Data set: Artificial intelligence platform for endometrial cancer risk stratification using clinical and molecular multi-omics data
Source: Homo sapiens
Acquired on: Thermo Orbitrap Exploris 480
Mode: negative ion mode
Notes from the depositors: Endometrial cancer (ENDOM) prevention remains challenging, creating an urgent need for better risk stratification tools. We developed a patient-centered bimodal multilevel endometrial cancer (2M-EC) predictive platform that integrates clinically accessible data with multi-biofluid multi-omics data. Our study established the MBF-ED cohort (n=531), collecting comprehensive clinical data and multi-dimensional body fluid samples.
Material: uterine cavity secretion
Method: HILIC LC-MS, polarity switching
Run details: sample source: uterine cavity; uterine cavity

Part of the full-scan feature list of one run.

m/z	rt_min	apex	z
190.885	0.34	2.2e7	-
498.930	0.35	8.7e7	1
666.059	0.35	6.4e7	1
90.010	0.35	4.2e7	-
141.021	0.35	3.4e7	1
530.896	0.35	2.4e7	1
116.025	0.35	2.2e7	-
246.950	0.35	1.9e7	-
98.949	0.35	1.6e7	-
398.937	0.35	1.4e7	-
241.922	0.35	1.3e7	-
165.021	0.35	1.1e7	-
183.031	0.35	1.0e7	1
167.036	0.35	8.7e6	-
144.020	0.35	7.0e6	-
192.032	0.35	6.9e6	1
118.005	0.35	6.7e6	-
259.010	0.36	1.6e8	2
218.906	0.36	1.3e8	-
459.294	0.36	9.7e7	1
148.953	0.36	3.4e7	-
203.002	0.36	3.3e7	-
94.005	0.36	2.9e7	-
435.102	0.36	2.6e7	-
231.938	0.36	2.4e7	-
509.330	0.36	1.9e7	-
437.055	0.36	1.6e7	-
217.922	0.36	1.6e7	-
507.388	0.36	1.4e7	1
495.315	0.36	1.3e7	-
585.435	0.36	1.3e7	-
79.957	0.36	1.2e7	-
132.020	0.36	8.2e6	-
244.908	0.36	7.8e6	-
246.905	0.36	7.5e6	-
194.036	0.36	6.3e6	-
187.007	0.37	1.6e9	1
172.991	0.37	1.1e9	1
293.179	0.37	2.4e8	1
273.080	0.37	1.7e8	-
93.009	0.37	9.2e7	-
188.986	0.37	8.0e7	-
201.023	0.37	7.9e7	1
199.007	0.37	6.6e7	-
368.977	0.37	4.6e7	-
337.205	0.37	4.3e7	-
321.210	0.37	4.2e7	-
479.356	0.37	4.0e7	1
465.340	0.37	3.8e7	1
493.372	0.37	3.5e7	1
421.227	0.37	2.6e7	-
79.957	0.37	2.5e7	-
423.294	0.37	2.4e7	-
451.325	0.37	2.2e7	-
409.278	0.37	2.2e7	-
439.071	0.37	1.5e7	-
418.973	0.37	1.2e7	-
244.922	0.37	8.6e6	-
265.148	0.39	4.7e8	1
309.174	0.39	6.6e7	1
465.305	0.39	5.5e7	1
473.282	0.39	1.4e7	-
210.901	0.39	1.1e7	-
381.232	0.39	8.9e6	-
209.085	0.40	2.9e8	1
229.012	0.40	1.3e8	1
266.018	0.40	2.6e7	-
453.086	0.40	2.0e7	1
353.200	0.40	1.9e7	-
186.006	0.40	1.0e7	-
202.079	0.41	8.5e7	1
416.783	0.41	6.1e7	-
561.721	0.41	5.8e7	-
360.715	0.41	1.1e7	-
271.844	0.42	1.3e9	-
254.817	0.42	4.8e8	-
126.905	0.43	9.4e9	-
367.158	0.43	2.2e8	1
212.002	0.43	1.4e8	1
325.184	0.43	6.7e7	1
339.200	0.43	5.3e7	1
253.809	0.43	5.3e7	-
311.169	0.43	4.8e7	1
397.226	0.43	8.3e6	-
369.174	0.44	2.0e8	1
297.153	0.44	1.6e7	1
485.281	0.44	5.7e6	-
276.799	0.45	4.6e7	-
299.875	0.45	3.7e7	-
292.773	0.45	1.2e7	-
69.999	0.45	7.3e6	-
160.027	0.45	6.5e6	-
112.986	0.46	1.2e9	1
397.205	0.46	2.8e7	1
193.911	0.46	2.1e7	-
135.945	0.46	1.1e7	-
236.096	0.46	7.0e6	-
226.978	0.46	5.9e6	-
380.714	0.47	7.0e8	-
129.056	0.47	1.1e8	1
